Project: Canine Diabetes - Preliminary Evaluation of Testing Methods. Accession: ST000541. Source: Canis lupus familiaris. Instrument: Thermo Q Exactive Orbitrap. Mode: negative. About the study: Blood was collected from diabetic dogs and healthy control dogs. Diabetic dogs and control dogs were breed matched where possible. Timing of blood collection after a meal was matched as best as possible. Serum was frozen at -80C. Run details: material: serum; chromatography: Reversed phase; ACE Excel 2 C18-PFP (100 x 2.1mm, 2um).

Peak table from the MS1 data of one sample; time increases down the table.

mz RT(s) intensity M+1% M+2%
170.943 63 3.9e4 - -
154.996 63 3.5e4 - -
115.004 64 3.7e5 - -
190.928 64 2.1e5 - -
244.991 64 2.1e5 - -
298.917 64 1.6e5 20 -
164.947 64 1.6e5 - -
146.939 64 1.5e5 - -
264.965 64 1.2e5 - -
234.026 64 1.0e5 - -
198.936 64 9.4e4 - -
212.018 64 6.3e4 - -
256.007 64 6.3e4 - -
275.981 64 5.8e4 - -
216.967 64 4.7e4 - -
158.979 64 4.4e4 - -
128.010 64 3.9e4 - -
274.104 64 3.7e4 - -
156.963 64 2.9e4 - -
152.996 64 2.1e5 - -
258.023 64 6.0e4 - -
214.033 64 6.0e4 - -
233.011 64 6.0e4 - -
74.024 64 4.7e4 - -
164.957 64 4.0e4 - -
386.033 64 3.9e4 - -
304.078 64 3.8e4 - -
208.946 64 3.2e4 - -
204.005 64 2.9e4 - -
293.081 65 2.2e5 - -
263.052 65 1.3e5 - -
222.008 65 1.0e5 - -
351.056 65 8.3e4 - -
241.044 65 4.6e4 - -
236.969 65 4.2e4 - -
285.034 65 4.1e4 - -
225.044 66 4.3e5 10 -
196.073 66 4.2e5 - -
217.012 66 2.0e5 - -
247.093 66 1.5e5 - -
318.076 66 7.7e4 - -
96.009 66 7.1e4 - -
166.833 66 4.1e4 - -
277.019 66 3.1e4 - -
191.020 67 4.3e5 7 74
164.836 67 3.8e5 - -
175.025 67 3.0e5 - -
262.002 67 2.4e5 13 -
160.061 67 2.3e5 - -
148.955 67 2.2e5 - -
132.995 67 2.1e5 - -
246.029 67 2.1e5 - -
146.961 67 2.0e5 - -
83.013 67 1.9e5 - -
180.973 67 1.8e5 - -
293.031 67 1.1e5 - -
226.918 67 8.8e4 - -
97.004 67 8.1e4 - -
184.059 67 8.0e4 - -
158.847 67 7.9e4 - -
251.973 67 6.9e4 - -
170.871 67 6.7e4 - -
210.972 67 6.4e4 - -
259.986 67 6.2e4 - -
224.963 67 5.9e4 - -
131.999 67 5.6e4 - -
157.025 67 5.3e4 - -
266.945 67 4.9e4 - -
172.868 67 4.8e4 - -
314.017 67 4.4e4 - -
252.907 67 4.1e4 - -
180.912 67 3.9e4 - -
168.981 67 3.9e4 - -
138.031 67 3.8e4 - -
261.073 67 3.8e4 - -
190.036 67 3.7e4 - -
267.994 67 3.6e4 - -
152.986 67 3.2e4 - -
203.983 67 3.1e4 - -
339.979 67 2.9e4 - -
329.989 67 2.8e4 - -
218.946 68 3.4e5 - -
187.022 68 2.8e5 - -
242.943 68 1.3e5 - -
248.960 68 1.3e5 - -
293.049 68 1.2e5 - -
163.061 68 1.2e5 - -
275.038 68 1.1e5 - -
240.928 68 8.2e4 - -
270.010 68 7.1e4 - -
291.034 68 4.2e4 - -
172.831 68 2.8e4 - -
103.003 69 3.4e5 - -
231.012 69 1.9e5 - -
115.040 69 1.7e5 - -
145.062 69 8.5e4 - -
189.004 69 8.0e4 - -
174.077 69 6.0e4 - -
114.056 69 5.9e4 - -
284.918 69 3.8e4 - -
170.833 69 3.4e4 - -
159.005 69 6.2e4 - -
130.051 69 6.2e4 - -
155.010 70 3.9e5 - -
169.062 70 3.0e5 - -
111.020 70 1.6e5 - -
203.067 70 1.4e5 - -
252.981 70 2.8e4 - -
161.009 71 1.9e5 - -
235.039 71 1.9e5 20 -
158.046 71 1.3e5 - -
220.976 71 1.3e5 - -
174.088 71 1.0e5 - -
88.012 71 7.2e4 - -
323.028 71 6.4e4 - -
275.052 71 5.9e4 - -
258.059 71 5.3e4 - -
232.939 72 2.2e5 - -
188.949 72 1.8e5 - -
278.980 72 1.1e5 - -
74.024 72 1.1e5 - -
228.049 72 6.2e4 - -
217.012 72 6.2e4 - -
247.031 72 5.7e4 - -
268.990 72 5.4e4 - -
313.003 72 4.2e4 - -
208.974 72 3.8e5 - -
262.972 72 3.6e5 - -
148.980 72 2.2e5 - -
306.998 72 2.1e5 - -
125.001 72 1.5e5 - -
115.021 72 1.5e5 - -
224.999 72 1.3e5 - -
330.995 72 1.2e5 - -
268.978 72 6.9e4 - -
92.025 72 6.1e4 - -
172.977 72 6.0e4 - -
210.950 72 5.5e4 - -
216.967 72 3.0e4 - -
129.017 73 4.3e5 - -
269.088 73 3.6e5 - -
307.035 73 3.6e5 - -
117.019 73 3.5e5 - -
224.023 73 2.8e5 - -
203.014 73 2.2e5 - -
178.994 73 2.0e5 - -
244.991 73 1.9e5 - -
264.966 73 1.8e5 - -
251.077 73 1.6e5 - -
258.096 73 1.5e5 - -
270.944 73 9.9e4 - -
202.978 73 9.6e4 - -
148.025 73 9.0e4 - -
375.022 73 8.9e4 - -
126.998 73 7.9e4 - -
168.041 73 7.1e4 - -
267.072 73 6.8e4 - -
281.027 73 6.4e4 - -
245.027 73 6.4e4 - -
231.032 73 3.1e4 - -
152.995 73 2.9e4 - -
88.040 74 3.1e5 - -
232.975 74 3.0e5 - -
221.078 74 2.9e5 - -
253.094 74 2.6e5 - -
303.131 74 2.0e5 - -
306.962 74 1.6e5 - -
269.025 74 1.5e5 - -
148.007 74 1.4e5 - -
221.012 74 1.3e5 - -
188.056 74 1.3e5 - -
203.103 74 9.7e4 - -
313.052 74 7.7e4 - -
323.007 74 6.8e4 - -
208.983 74 6.5e4 - -
240.947 74 3.5e4 - -
179.020 74 2.9e4 - -
114.024 74 2.9e4 - -
217.083 75 4.3e5 - -
278.124 75 3.4e5 - -
210.088 75 1.5e5 - -
154.062 75 1.3e5 - -
173.009 75 9.7e4 - -
284.954 75 4.1e4 - -
218.982 75 4.6e5 6 -
298.917 75 2.8e5 - -
145.014 75 2.3e5 - -
91.029 75 2.0e5 - -
112.004 75 6.7e4 - -
178.920 75 6.4e4 - -
196.957 75 5.7e4 - -
203.005 75 3.2e4 - -
254.885 75 3.1e4 - -
293.049 75 3.1e4 - -
122.025 75 3.0e4 - -
169.062 76 2.2e5 - -
118.015 76 1.6e5 - -
324.093 76 1.4e5 - -
84.009 76 9.0e4 - -
180.050 76 7.9e4 - -
152.002 76 6.1e4 - -
286.969 76 5.9e4 - -
107.017 76 3.8e4 - -
231.895 76 3.3e4 - -
171.910 76 3.0e4 - -
170.943 76 2.9e4 - -
84.951 76 2.8e4 - -
277.068 77 3.3e5 16 -
247.057 77 2.8e5 - -
165.023 77 1.7e5 - -
103.015 77 1.5e5 - -
100.988 77 1.4e5 - -
222.936 77 1.3e5 - -
299.050 77 1.3e5 - -
197.022 77 1.2e5 - -
98.024 77 1.0e5 - -
134.865 77 9.8e4 - -
82.954 77 9.0e4 - -
146.028 77 8.8e4 - -
245.031 77 6.3e4 - -
117.056 77 4.5e4 - -
299.086 77 4.4e4 - -
94.980 77 4.4e4 - -
145.062 77 3.8e4 - -
136.863 77 3.7e4 - -
85.040 77 3.5e4 - -
99.020 77 3.2e4 - -
111.009 77 2.9e4 - -
112.015 77 2.9e4 - -
231.932 77 2.8e4 - -
197.808 78 1.8e5 - -
175.025 78 8.7e4 - -
144.923 78 5.8e4 - -
130.051 78 5.4e4 - -
112.040 78 5.2e4 - -
317.030 78 4.8e4 - -
101.007 78 4.3e4 - -
307.022 78 2.9e4 - -
304.914 79 3.3e4 - -
129.031 79 3.2e4 - -
192.034 79 2.9e5 - -
195.811 79 1.5e5 - -
217.119 79 9.8e4 - -
303.083 79 5.6e4 - -
347.073 79 5.3e4 - -
238.083 79 5.2e4 - -
157.037 79 4.9e4 - -
155.021 79 4.4e4 - -
114.031 79 2.9e4 - -
221.030 80 2.1e5 9 -
146.046 80 1.9e5 - -
246.042 80 1.1e5 - -
257.819 80 8.4e4 - -
255.822 80 7.9e4 - -
199.805 80 7.8e4 - -
311.026 80 6.0e4 - -
290.032 80 5.1e4 33 -
249.025 80 3.3e4 - -
185.007 80 2.9e4 - -
289.018 80 2.9e4 - -
145.025 81 9.0e4 - -
180.034 81 8.9e4 - -
184.037 81 6.0e4 - -
373.039 81 3.8e4 - -
136.910 81 3.4e4 - -
351.057 82 2.8e5 12 -
169.018 82 6.4e4 - -
231.062 82 3.3e4 - -
245.078 83 4.0e5 9 -
111.020 83 3.8e5 5 -
144.030 83 3.8e5 - -
335.073 83 2.3e5 10 -
180.900 83 5.2e4 - -
164.957 83 3.8e4 - -
343.045 83 3.0e4 - -
281.054 83 3.2e5 9 28
164.039 83 1.6e5 - -
89.075 83 9.9e4 - -
166.924 83 5.8e4 - -
208.917 83 5.3e4 - -
374.913 83 3.4e4 - -
173.020 83 2.9e4 - -
216.031 84 3.2e5 - -
278.002 84 1.5e5 - -
175.072 84 5.7e4 - -
260.021 84 4.4e4 - -
321.991 84 4.3e4 - -
206.002 84 3.4e4 - -
265.068 84 3.0e4 - -
267.973 84 2.9e4 - -
210.972 85 5.4e4 - -
293.974 85 5.0e4 - -
275.052 85 4.7e4 - -
266.945 85 4.3e4 - -
215.067 85 4.2e4 - -
208.946 85 3.9e4 - -
291.958 85 3.0e4 - -
195.033 86 7.8e4 - -
236.060 86 5.0e4 - -
131.046 86 4.6e4 - -
180.881 86 3.6e4 - -
222.008 86 3.0e4 - -
88.040 86 2.8e4 - -
174.041 87 4.4e5 7 -
311.050 87 2.4e5 - -
341.029 87 2.3e5 - -
153.030 87 1.5e5 - -
355.039 87 1.1e5 - -
305.063 87 6.8e4 - -
301.021 87 5.1e4 - -
126.936 87 4.9e4 - -
139.015 87 4.2e4 - -
148.007 87 4.0e4 - -
363.011 87 3.8e4 - -
352.931 87 3.4e4 - -
89.011 87 1.3e5 - -
373.020 87 6.0e4 - -
224.963 87 4.8e4 - -
241.047 87 4.5e4 - -
129.031 87 3.5e4 - -
128.933 87 3.4e4 - -
204.087 88 9.3e4 - -
299.917 88 3.6e4 - -
169.037 88 3.3e4 - -
227.104 88 3.1e4 - -
223.076 88 2.9e4 - -
330.923 88 2.9e4 - -
284.918 89 4.3e4 - -
203.983 89 3.4e4 - -
328.908 89 2.8e4 - -
146.939 90 1.8e5 - -
255.822 90 1.1e5 - -
257.819 90 1.1e5 - -
175.959 90 5.0e4 - -
259.816 90 3.9e4 - -
197.808 90 1.6e5 - -
195.811 90 1.3e5 - -
199.805 90 9.8e4 - -
185.057 90 5.4e4 - -
164.002 90 3.6e4 - -
164.927 92 1.8e5 - -
135.012 92 6.0e4 - -
236.060 92 5.7e4 - -
268.953 92 3.9e4 - -
136.932 92 3.7e4 - -
184.098 93 3.8e4 - -
168.030 94 4.6e4 - -
212.020 94 4.3e4 - -
248.960 94 3.5e4 - -
217.083 94 3.4e4 - -
124.040 94 2.8e4 - -
191.020 95 1.2e5 - -
201.038 95 5.3e4 - -
356.050 95 4.0e4 - -
346.089 95 4.3e5 14 -
391.063 95 4.2e5 17 -
301.068 95 3.9e5 11 -
386.082 95 3.3e5 15 -
591.190 95 2.9e5 24 -
390.079 95 2.7e5 - -
416.062 95 2.3e5 13 -
300.083 95 2.3e5 10 -
334.089 95 2.0e5 - -
440.142 95 2.0e5 - -
408.089 95 2.0e5 16 -
340.076 95 1.8e5 - -
430.071 95 1.8e5 16 -
100.988 95 1.7e5 - -
316.079 95 1.7e5 13 -
406.147 95 1.2e5 - -
347.073 95 1.2e5 - -
346.057 95 1.1e5 - -
399.034 95 8.8e4 - -
335.083 95 7.9e4 - -
581.161 95 7.2e4 - -
256.094 95 6.6e4 - -
360.068 95 6.5e4 - -
398.051 95 5.9e4 - -
224.972 95 5.6e4 - -
270.073 95 5.3e4 - -
202.072 95 5.2e4 - -
438.044 95 5.0e4 - -
238.049 95 4.9e4 - -
376.053 95 4.9e4 - -
248.077 95 4.8e4 - -
329.063 95 4.8e4 - -
448.052 95 4.6e4 - -
406.073 95 4.2e4 - -
140.046 95 4.1e4 - -
373.100 95 4.0e4 - -
302.100 95 3.9e4 - -
124.052 95 3.8e4 - -
408.064 95 3.8e4 - -
165.030 95 3.7e4 - -
372.013 95 3.6e4 - -
418.019 95 3.4e4 - -
413.044 95 3.2e4 - -
152.035 95 3.1e4 - -
458.067 95 3.1e4 - -
444.057 95 3.1e4 - -
